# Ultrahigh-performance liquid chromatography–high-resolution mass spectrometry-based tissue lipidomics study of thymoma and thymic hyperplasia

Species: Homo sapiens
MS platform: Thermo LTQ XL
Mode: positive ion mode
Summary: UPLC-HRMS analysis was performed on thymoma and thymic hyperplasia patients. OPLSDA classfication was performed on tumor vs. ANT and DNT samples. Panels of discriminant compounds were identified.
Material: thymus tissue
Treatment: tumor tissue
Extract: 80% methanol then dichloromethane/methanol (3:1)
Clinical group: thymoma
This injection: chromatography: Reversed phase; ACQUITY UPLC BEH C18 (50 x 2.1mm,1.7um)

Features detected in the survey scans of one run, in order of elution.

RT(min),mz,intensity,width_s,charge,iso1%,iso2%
8.58,750.507,1.6e4,6,-,-,-
8.58,712.586,1.6e4,7,1,62,-
8.60,608.523,6.7e4,11,1,40,6
8.60,930.602,4.8e4,10,-,-,-
8.60,780.551,4.5e4,13,1,41,-
8.60,864.634,2.1e4,16,-,-,-
8.60,730.537,1.4e4,15,-,-,-
8.61,100.736,7.0e4,9,-,-,-
8.61,132.101,6.4e4,27,-,-,-
8.61,100.847,2.2e4,6,-,-,-
8.63,102.127,1.3e5,20,-,-,-
8.63,118.085,6.2e4,53,-,-,-
8.63,113.107,3.5e4,16,-,-,-
8.63,934.634,1.8e4,9,-,-,-
8.63,145.169,1.7e4,7,-,-,-
8.65,794.568,2.9e4,12,1,62,-
8.65,1076.025,2.5e4,7,1,70,43
8.65,706.537,1.6e4,12,-,-,-
8.66,704.557,3.8e4,10,1,35,-
8.68,538.534,2.5e4,12,-,-,-
8.68,760.527,2.1e4,4,-,-,-
8.69,520.507,1.5e5,9,1,26,6
8.69,770.620,2.3e4,5,-,-,-
8.71,822.597,2.8e4,12,1,55,-
8.71,781.588,2.2e4,10,-,-,-
8.71,846.632,2.0e4,13,-,-,-
8.72,761.553,8.4e4,4,-,-,-
8.72,734.473,5.6e4,15,1,58,-
8.72,734.667,5.5e4,15,1,41,-
8.72,708.555,2.5e4,9,-,-,-
8.72,734.809,2.2e4,16,-,-,-
8.74,734.659,6.9e4,13,1,33,-
8.74,734.857,2.8e4,17,-,-,-
8.74,734.272,2.1e4,7,-,-,-
8.74,734.322,1.8e4,12,2,113,-
8.74,734.915,1.3e4,11,3,86,-
8.75,734.482,5.4e4,13,1,51,-
8.75,734.650,5.2e4,17,-,-,-
8.75,734.695,4.4e4,14,1,46,21
8.75,166.019,4.3e4,4,-,-,-
8.75,780.585,3.4e4,12,-,-,-
8.75,734.849,2.0e4,11,-,-,-
8.75,734.255,1.8e4,11,-,-,-
8.77,183.645,5.9e4,17,2,13,-
8.77,196.867,4.9e4,4,-,-,-
8.77,735.436,2.9e4,11,1,38,-
8.77,734.877,1.9e4,11,-,-,-
8.77,734.298,1.5e4,10,2,130,-
8.77,734.935,1.4e4,7,-,-,-
8.77,753.560,1.4e4,16,-,-,-
8.78,198.740,2.6e4,4,-,-,-
8.78,166.241,1.9e4,11,-,-,-
8.78,163.128,1.8e4,11,-,-,-
8.78,735.712,1.8e4,12,-,-,-
8.78,163.239,1.8e4,8,-,-,-
8.78,183.770,1.7e4,12,-,-,-
8.78,734.961,1.7e4,7,3,69,-
8.78,734.985,1.6e4,9,3,103,-
8.78,734.928,1.5e4,10,-,-,-
8.78,850.535,1.4e4,14,-,-,-
8.79,166.130,8.7e4,5,-,-,-
8.79,186.854,4.0e4,16,-,-,-
8.79,737.593,2.9e4,8,-,-,-
8.79,186.982,1.9e4,16,-,-,-
8.79,727.548,1.4e4,23,-,-,-
8.81,760.631,1.2e5,9,1,46,22
8.81,166.019,1.1e5,6,-,-,-
8.81,734.618,1.1e5,15,1,57,-
8.81,735.619,4.2e4,12,-,-,-
8.81,752.558,4.1e4,17,-,-,-
8.81,760.453,4.0e4,9,-,-,-
8.81,183.895,2.7e4,15,-,-,-
8.81,734.791,2.3e4,14,-,-,-
8.81,734.905,2.0e4,7,2,74,-
8.82,734.676,6.2e4,10,1,34,-
8.82,760.335,2.9e4,11,-,-,-
8.82,734.771,2.5e4,12,-,-,-
8.82,734.330,2.4e4,11,2,100,-
8.82,734.379,1.9e4,18,-,-,-
8.82,734.896,1.9e4,9,2,93,-
8.82,734.818,1.9e4,13,2,90,-
8.82,761.237,1.9e4,20,-,-,-
8.82,735.464,1.7e4,4,-,-,-
8.84,734.638,1.0e5,15,1,33,17
8.84,734.500,7.4e4,14,1,52,-
8.84,734.740,3.7e4,11,-,-,-
8.84,736.598,3.7e4,17,-,-,-
8.84,734.405,2.5e4,12,3,120,-
8.84,186.976,1.9e4,17,-,-,-
8.85,760.526,1.3e5,17,1,51,-
8.85,734.490,5.0e4,15,-,-,-
8.85,734.684,4.3e4,13,1,38,-
8.85,761.663,4.3e4,7,-,-,-
8.85,761.226,2.2e4,11,-,-,-
8.85,760.218,2.1e4,11,-,-,-
8.85,761.059,1.8e4,16,-,-,-
8.85,736.889,1.6e4,12,-,-,-
8.87,734.449,4.5e4,13,1,53,-
8.87,169.021,4.1e4,4,-,-,-
8.87,734.714,3.6e4,17,-,-,-
8.87,761.702,2.8e4,26,-,-,-
8.87,734.779,2.4e4,12,2,50,-
8.87,800.603,2.2e4,13,-,-,-
8.87,965.801,1.7e4,16,-,-,-
8.87,196.782,1.4e4,26,-,-,-
8.87,760.141,1.4e4,8,-,-,-
8.88,760.508,1.1e5,9,1,53,-
8.88,760.458,7.0e4,13,-,-,-
8.88,760.475,5.5e4,18,1,62,-
8.88,760.728,5.5e4,26,-,-,-
8.88,761.509,4.9e4,24,-,-,-
8.88,734.439,3.7e4,6,-,-,-
8.88,760.312,2.8e4,12,-,-,-
8.88,760.251,2.1e4,30,-,-,-
8.88,760.950,1.7e4,32,3,111,-
8.88,761.036,1.7e4,11,-,-,-
8.88,618.114,1.5e4,16,-,-,-
8.88,761.181,1.3e4,16,-,-,-
8.90,760.714,7.5e4,13,1,43,-
8.90,760.446,6.5e4,9,1,54,-
8.90,196.863,5.4e4,13,-,-,-
8.90,700.526,3.8e4,14,-,-,-
8.90,735.529,3.6e4,8,-,-,-
8.90,190.399,3.2e4,33,-,-,-
8.90,760.306,2.9e4,14,2,128,-
8.90,760.279,2.8e4,11,1,66,-
8.90,760.943,2.3e4,23,3,82,-
8.90,760.259,2.2e4,21,-,-,-
8.90,734.754,2.2e4,14,-,-,-
8.90,759.583,2.0e4,34,-,-,-
8.90,761.008,1.4e4,5,-,-,-
8.91,168.910,8.4e4,5,-,-,-
8.91,760.973,2.5e4,16,3,84,-
8.91,761.802,2.0e4,17,-,-,-
8.91,635.643,1.5e4,24,-,-,-
8.91,315.365,1.5e4,18,-,-,-
8.91,760.074,1.5e4,8,-,-,-
8.91,761.123,1.4e4,28,-,-,-
8.93,814.555,1.4e5,34,-,-,-
8.93,760.682,1.0e5,13,1,42,-
8.93,273.493,3.5e4,12,-,-,-
8.93,760.934,2.6e4,26,3,73,-
8.93,761.153,1.9e4,11,-,-,-
8.93,761.217,1.4e4,10,-,-,-
8.94,760.350,3.0e4,18,2,117,-
8.94,821.620,2.5e4,20,-,-,-
8.94,761.730,2.3e4,17,-,-,-
8.94,760.238,1.7e4,4,-,-,-
8.94,766.713,1.6e4,23,-,-,-
8.94,761.098,1.5e4,24,3,207,-
8.94,701.529,1.5e4,25,-,-,-
8.94,761.204,1.4e4,27,-,-,-
8.96,169.021,9.5e4,5,-,-,-
8.96,763.609,5.8e4,20,-,-,-
8.96,761.460,3.5e4,12,-,-,-
8.96,760.341,2.8e4,16,2,121,-
8.96,760.838,2.6e4,11,2,62,-
8.96,760.865,2.5e4,16,3,76,-
8.96,760.915,2.3e4,21,2,141,-
8.96,760.295,2.2e4,16,-,-,-
8.96,763.028,2.2e4,26,-,-,-
8.96,816.561,2.0e4,13,-,-,-
8.96,762.392,1.5e4,7,-,-,-
8.97,168.910,1.1e5,6,-,-,-
8.97,761.534,6.5e4,27,1,38,-
8.97,196.865,5.1e4,7,-,-,-
8.97,760.807,4.5e4,19,2,46,-
8.97,760.374,4.4e4,12,3,133,-
8.97,760.358,4.3e4,12,3,150,-
8.97,198.743,3.5e4,26,-,-,-
8.97,190.274,3.3e4,24,-,-,-
8.97,760.815,3.1e4,31,2,58,-
8.97,760.902,2.8e4,18,-,-,-
8.97,760.962,2.1e4,24,3,118,-
8.97,761.791,2.0e4,6,3,76,-
8.97,761.360,2.0e4,26,3,160,-
8.97,762.490,1.7e4,7,-,-,-
8.97,760.188,1.5e4,11,-,-,-
8.97,685.557,1.4e4,5,-,-,-
8.97,762.714,1.4e4,11,-,-,-
8.99,190.148,7.3e4,34,2,20,-
8.99,761.414,2.8e4,13,3,97,-
8.99,760.273,2.1e4,20,-,-,-
8.99,761.331,1.9e4,12,2,96,-
8.99,761.161,1.8e4,18,-,-,-
8.99,198.737,1.6e4,21,-,-,-
8.99,169.132,1.5e4,17,-,-,-
8.99,761.243,1.4e4,20,-,-,-
8.99,761.004,1.4e4,14,3,117,-
9.00,760.655,1.4e5,13,1,33,-
9.00,734.542,8.9e4,4,-,-,-
9.00,760.480,7.5e4,25,-,-,-
9.00,762.620,5.8e4,26,-,-,-
9.00,760.889,2.8e4,18,2,100,-
9.00,761.170,1.7e4,9,-,-,-
9.00,734.668,1.6e4,5,-,-,-
9.00,760.146,1.6e4,11,-,-,-
9.01,761.630,8.3e4,4,-,-,-
9.01,760.686,8.3e4,14,-,-,-
9.01,760.464,5.9e4,29,1,51,-
9.01,760.399,4.3e4,26,1,66,-
9.01,198.741,2.3e4,19,-,-,-
9.01,761.029,2.1e4,8,-,-,-
9.01,761.142,2.0e4,13,3,153,-
9.01,754.887,1.7e4,15,-,-,-
9.01,766.350,1.4e4,16,-,-,-
9.03,760.515,1.5e5,26,-,-,-
9.03,760.496,8.1e4,27,1,54,-
9.03,634.538,6.6e4,25,-,-,-
9.03,283.741,4.4e4,37,-,-,-
9.03,810.651,4.2e4,6,-,-,-
9.03,811.674,3.1e4,15,-,-,-
9.03,760.376,2.9e4,12,3,204,-
9.03,760.321,2.8e4,30,2,117,-
9.03,760.921,2.2e4,31,3,84,-
9.03,761.301,2.1e4,18,-,-,-
9.03,174.466,2.1e4,11,-,-,-
9.03,618.099,1.8e4,7,-,-,-
9.03,761.130,1.4e4,11,3,215,-
9.04,818.565,2.8e4,14,1,48,-
9.04,762.643,1.9e4,28,-,-,-
9.06,811.645,5.8e4,18,-,-,-
9.06,760.427,5.0e4,5,1,52,-
9.06,760.858,3.5e4,16,-,-,-
9.06,760.330,2.5e4,25,2,130,-
9.06,810.445,2.5e4,12,3,95,-
9.06,810.428,2.0e4,16,3,103,-
9.06,760.995,2.0e4,16,-,-,-
9.06,651.500,1.7e4,9,-,-,-
9.06,174.578,1.7e4,9,-,-,-
9.07,760.699,6.0e4,15,-,-,-
9.07,196.861,5.7e4,8,-,-,-
9.07,760.477,4.9e4,10,-,-,-
9.07,839.621,4.8e4,18,-,-,-
9.07,814.607,4.3e4,15,-,-,-
9.07,810.683,4.2e4,22,-,-,-
9.07,760.287,2.5e4,18,-,-,-
9.07,761.014,2.5e4,16,-,-,-
9.07,812.567,1.9e4,19,-,-,-
9.07,706.572,1.9e4,20,-,-,-
9.07,761.893,1.8e4,10,1,57,-
9.07,965.775,1.7e4,7,-,-,-
9.07,770.557,1.6e4,13,-,-,-
9.09,768.550,1.5e5,19,-,-,-
9.09,762.516,2.5e4,22,-,-,-
9.09,762.545,2.1e4,9,-,-,-
9.09,761.455,2.0e4,17,-,-,-
9.09,761.110,1.9e4,22,-,-,-
9.10,760.670,8.8e4,11,-,-,-
9.10,820.617,4.5e4,24,-,-,-
9.10,196.251,2.5e4,17,-,-,-
9.10,202.903,1.9e4,19,-,-,-
9.10,761.194,1.7e4,8,-,-,-
9.12,811.563,6.6e4,12,1,34,-
9.12,196.862,5.0e4,4,-,-,-
9.12,761.498,4.1e4,23,-,-,-
9.12,762.528,2.3e4,8,-,-,-
9.12,810.371,1.7e4,6,3,179,-
9.13,786.564,9.3e4,9,-,-,-
9.13,769.554,7.4e4,20,-,-,-
9.13,760.732,4.7e4,16,-,-,-
9.13,202.652,4.3e4,19,-,-,-
9.13,810.472,3.2e4,11,-,-,-
9.13,811.679,2.8e4,10,-,-,-
9.13,794.969,2.5e4,59,-,-,-
9.13,760.877,2.2e4,4,-,-,-
9.13,761.321,1.5e4,9,-,-,-
9.15,811.579,1.1e5,19,1,21,-
9.15,760.486,4.9e4,11,-,-,-
9.15,198.745,3.8e4,12,-,-,-
9.15,798.624,2.8e4,18,-,-,-
9.15,760.932,1.8e4,10,-,-,-
9.15,730.536,1.6e4,15,-,-,-
9.15,761.070,1.5e4,14,3,114,-
9.16,771.606,9.5e4,19,1,27,-
9.16,761.639,4.6e4,12,-,-,-
9.16,810.722,3.1e4,16,-,-,-
9.16,760.743,3.1e4,8,-,-,-
9.16,836.579,2.3e4,12,-,-,-
9.16,760.848,2.0e4,11,1,62,-
9.16,786.430,1.7e4,8,-,-,-
9.16,890.652,1.7e4,11,-,-,-
9.16,832.578,1.5e4,18,-,-,-
9.18,196.864,4.8e4,12,-,-,-
9.18,760.792,3.5e4,14,-,-,-
9.18,786.482,2.9e4,11,-,-,-
9.18,810.465,2.8e4,18,-,-,-
9.18,760.827,2.1e4,14,1,66,-
9.18,811.484,1.5e4,13,-,-,-
9.19,760.501,6.2e4,5,-,-,-
9.19,810.550,5.0e4,8,-,-,-
9.19,810.685,4.0e4,4,1,59,-
9.19,836.641,3.7e4,10,-,-,-
9.19,810.507,3.7e4,8,1,53,-
9.19,792.570,3.5e4,6,-,-,-
9.19,742.537,1.9e4,14,1,55,-
9.19,965.756,1.7e4,10,-,-,-
9.19,198.757,1.5e4,6,-,-,-
9.19,199.618,1.4e4,16,-,-,-
9.21,787.630,9.1e4,13,-,-,-
9.21,760.671,5.9e4,7,1,43,-
9.21,757.622,5.0e4,15,1,39,-
9.21,783.635,3.7e4,13,-,-,-
9.21,635.542,2.9e4,24,-,-,-
9.21,761.433,1.5e4,8,-,-,-
9.21,787.436,1.4e4,8,-,-,-
9.21,760.236,1.3e4,10,-,-,-
9.22,836.581,1.9e4,7,-,-,-
9.22,193.359,1.7e4,27,-,-,-
9.23,815.558,6.1e4,34,-,-,-
9.23,758.570,3.8e4,19,1,70,-
9.23,732.590,3.4e4,15,1,44,-
9.23,813.633,3.1e4,7,-,-,-
9.23,761.724,1.4e4,11,-,-,-
9.25,787.539,3.1e4,7,-,-,-
9.25,680.478,1.5e4,55,-,-,-
9.25,888.644,1.4e4,13,-,-,-
9.26,786.644,1.2e5,10,1,54,13
9.26,784.638,2.3e4,13,-,-,-
9.26,732.553,1.8e4,16,-,-,-
9.26,808.617,1.5e4,14,-,-,-
9.26,802.571,1.5e4,11,-,-,-
9.26,876.550,1.4e4,44,-,-,-
9.28,932.618,8.2e4,11,1,54,-
9.28,782.605,7.2e4,12,1,43,-
9.28,784.584,3.0e4,13,1,41,-
9.28,760.454,2.6e4,6,-,-,-
9.29,793.570,1.8e4,6,-,-,-
9.31,818.601,9.2e4,10,1,54,-
9.31,862.627,8.0e4,18,1,50,-
9.32,839.558,2.0e4,15,-,-,-
9.34,776.559,6.7e4,15,1,56,10
9.34,786.684,4.2e4,13,-,-,-
9.34,761.549,4.1e4,8,-,-,-
9.34,770.569,2.5e4,9,1,40,-
9.34,746.569,1.5e4,16,-,-,-
9.34,785.585,1.4e4,29,-,-,-
9.34,146.164,1.4e4,6,-,-,-
9.38,906.602,7.8e4,9,1,47,-
9.41,787.053,1.4e4,4,-,-,-
9.43,788.657,2.5e4,5,-,-,-
9.43,787.010,1.8e4,8,-,-,-
9.43,785.943,1.6e4,10,-,-,-
9.44,786.464,5.2e4,22,3,87,-
9.44,786.310,3.4e4,13,-,-,-
9.44,786.897,3.1e4,5,-,-,-
9.44,273.493,3.0e4,8,-,-,-
9.44,812.576,2.3e4,10,1,53,-
9.44,750.589,2.0e4,8,-,-,-
9.44,787.866,1.8e4,15,-,-,-
9.44,769.592,1.5e4,12,-,-,-
9.46,786.658,1.2e5,25,-,-,-
9.46,790.606,9.0e4,26,-,-,-
9.46,786.455,8.0e4,18,1,32,-
9.46,786.762,6.9e4,16,1,54,-
9.46,196.865,5.0e4,4,-,-,-
9.46,786.281,4.3e4,17,1,45,-
9.46,786.346,3.4e4,11,2,102,-
9.46,198.745,2.8e4,19,-,-,-
9.46,787.798,2.2e4,21,-,-,-
9.46,787.080,2.1e4,11,3,97,-
9.46,787.970,2.0e4,12,-,-,-
9.46,786.131,1.9e4,19,-,-,-
9.46,787.235,1.9e4,12,-,-,-
9.46,787.187,1.8e4,17,-,-,-
9.46,786.081,1.8e4,16,1,79,74
9.46,787.109,1.8e4,9,1,71,-
9.46,787.952,1.8e4,13,-,-,-
9.46,788.782,1.7e4,11,1,61,-
9.46,618.085,1.6e4,43,-,-,-
9.46,789.017,1.5e4,14,-,-,-
9.46,788.338,1.4e4,10,-,-,-
9.47,786.471,7.7e4,16,1,48,-
9.47,786.742,6.6e4,21,1,66,-
9.47,786.396,4.8e4,12,3,149,-
9.47,789.626,4.1e4,19,-,-,-
9.47,794.981,2.2e4,8,-,-,-
9.47,787.874,1.8e4,6,2,85,-
9.47,788.882,1.7e4,18,3,75,-
9.47,798.087,1.6e4,19,-,-,-
9.47,789.193,1.5e4,13,3,77,-
9.47,822.078,1.5e4,12,-,-,-
9.49,786.682,1.1e5,14,1,53,26
9.49,788.633,6.3e4,11,-,-,-
9.49,786.388,4.7e4,16,3,154,-
9.49,786.371,4.3e4,19,2,82,-
9.49,786.334,3.7e4,21,2,101,-
9.49,786.820,3.5e4,15,1,60,49
9.49,902.565,3.5e4,15,-,-,-
9.49,198.743,3.2e4,20,-,-,-
9.49,789.169,2.4e4,19,-,-,-
9.49,786.947,2.3e4,20,3,85,-
9.49,786.155,2.2e4,8,-,-,-
9.49,787.367,2.2e4,10,3,212,-
9.49,787.849,1.9e4,18,3,77,-
9.49,786.122,1.9e4,18,-,-,-
9.49,786.067,1.6e4,12,-,-,-
9.49,787.258,1.5e4,13,-,-,-
9.49,788.897,1.5e4,8,2,106,-
9.49,793.046,1.4e4,22,-,-,-
